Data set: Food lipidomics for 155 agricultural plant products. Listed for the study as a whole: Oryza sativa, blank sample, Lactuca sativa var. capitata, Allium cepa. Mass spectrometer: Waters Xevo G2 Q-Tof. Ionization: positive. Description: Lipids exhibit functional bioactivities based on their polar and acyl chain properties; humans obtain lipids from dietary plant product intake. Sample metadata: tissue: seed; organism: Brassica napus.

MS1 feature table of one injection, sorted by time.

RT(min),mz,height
3.70,882.530,1.4e3
3.70,151.098,6.1e2
3.73,828.611,8.2e2
3.73,415.357,5.1e2
3.75,279.162,1.2e3
3.75,199.174,5.3e2
3.75,102.096,4.0e2
3.77,193.137,3.2e2
3.79,413.270,7.3e2
3.80,802.533,2.0e3
3.80,766.545,1.3e3
3.80,416.361,7.0e2
3.80,704.536,4.1e2
3.82,902.807,6.7e2
3.82,139.042,6.5e2
3.82,421.309,5.9e2
3.82,207.159,5.6e2
3.85,941.439,1.3e3
3.85,712.494,8.8e2
3.85,445.375,5.2e2
3.85,166.957,4.4e2
3.86,650.538,1.3e3
3.86,615.497,1.0e3
3.86,413.372,5.0e2
3.86,164.958,3.6e2
3.88,601.517,1.6e3
3.90,702.510,1.9e3
3.90,149.023,1.7e3
3.90,884.538,1.4e3
3.90,315.254,9.9e2
3.90,760.491,9.4e2
3.90,413.357,8.2e2
3.90,899.505,7.0e2
3.90,171.132,6.6e2
3.90,393.288,5.5e2
3.90,187.129,5.2e2
3.94,739.536,1.1e3
3.94,167.032,4.6e2
3.96,228.196,1.6e3
3.96,866.563,8.5e2
3.96,151.094,8.0e2
3.96,778.550,7.9e2
3.96,430.386,7.7e2
3.96,193.150,4.0e2
3.96,329.005,3.3e2
3.98,156.114,8.5e2
3.98,815.599,5.3e2
3.99,790.578,1.2e3
3.99,760.507,7.6e2
3.99,717.561,5.8e2
3.99,114.091,4.9e2
4.00,524.396,4.5e2
4.01,188.958,1.8e3
4.03,744.551,1.6e3
4.03,445.367,1.6e3
4.03,564.429,1.4e3
4.03,856.605,1.3e3
4.03,782.313,8.7e2
4.03,821.532,7.4e2
4.03,207.157,4.4e2
4.03,119.090,3.4e2
4.03,625.537,3.2e2
4.06,902.506,5.7e2
4.06,839.541,5.6e2
4.06,784.481,4.5e2
4.06,117.091,4.1e2
4.06,784.374,3.8e2
4.08,888.442,6.1e2
4.09,444.409,1.8e3
4.09,237.165,6.9e2
4.09,772.580,5.7e2
4.09,156.111,5.0e2
4.09,198.157,4.9e2
4.09,718.543,4.2e2
4.11,746.532,1.2e3
4.11,416.382,5.2e2
4.11,449.331,5.0e2
4.13,129.100,1.5e3
4.13,205.082,8.6e2
4.13,865.582,4.5e2
4.13,778.491,4.0e2
4.13,747.560,3.3e2
4.13,261.148,3.1e2
4.16,121.123,1.6e3
4.16,228.199,1.4e3
4.16,577.527,9.0e2
4.16,167.034,7.4e2
4.16,886.545,7.0e2
4.16,719.575,3.6e2
4.18,477.361,6.2e2
4.18,103.111,5.2e2
4.18,812.580,4.4e2
4.18,267.148,4.4e2
4.19,193.144,8.9e2
4.19,862.515,5.5e2
4.19,444.391,4.6e2
4.19,111.092,4.6e2
4.19,413.265,3.3e2
4.21,690.512,1.0e3
4.21,207.154,5.2e2
